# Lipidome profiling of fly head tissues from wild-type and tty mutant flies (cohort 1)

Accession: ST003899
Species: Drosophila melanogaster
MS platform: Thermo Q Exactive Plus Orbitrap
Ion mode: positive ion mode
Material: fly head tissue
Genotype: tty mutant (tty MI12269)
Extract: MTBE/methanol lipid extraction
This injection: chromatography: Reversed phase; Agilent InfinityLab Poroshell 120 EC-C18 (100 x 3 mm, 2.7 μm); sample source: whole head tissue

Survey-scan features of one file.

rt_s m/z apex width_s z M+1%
746 364.357 7.2e4 8 - -
746 591.601 7.2e4 11 - -
746 623.447 6.0e4 13 - -
746 614.474 5.2e4 4 - -
747 578.513 1.9e5 12 - -
747 580.577 1.8e5 10 - -
747 887.611 1.4e5 9 - -
747 376.378 1.2e5 10 - -
747 691.554 1.0e5 10 - -
747 407.166 9.6e4 18 - -
747 722.533 8.6e4 15 - -
747 834.593 8.4e4 8 - -
747 823.604 7.8e4 6 - -
747 392.264 7.1e4 21 - -
747 435.314 6.1e4 7 - -
747 726.528 5.5e4 8 - -
747 305.251 5.5e4 5 - -
747 506.457 3.4e5 11 - -
747 488.446 1.7e5 12 1 35
747 450.358 1.3e5 18 - -
747 548.523 5.1e4 3 - -
748 906.606 2.5e5 11 - -
748 823.533 1.9e5 15 - -
748 763.495 1.7e5 16 - -
748 640.587 1.2e5 10 1 49
748 361.184 8.1e4 17 - -
748 477.369 6.3e4 18 - -
748 383.330 5.6e4 8 - -
748 400.254 5.1e4 10 - -
748 643.897 3.5e5 19 - -
748 763.520 2.5e5 12 - -
748 859.580 1.2e5 14 1 64
748 962.668 8.4e4 12 - -
748 618.629 7.0e4 10 - -
748 886.539 5.9e4 10 - -
749 634.389 1.5e5 7 2 39
749 507.460 1.5e5 10 - -
749 900.507 8.0e4 14 - -
749 949.656 5.1e4 5 - -
749 652.514 1.1e5 11 - -
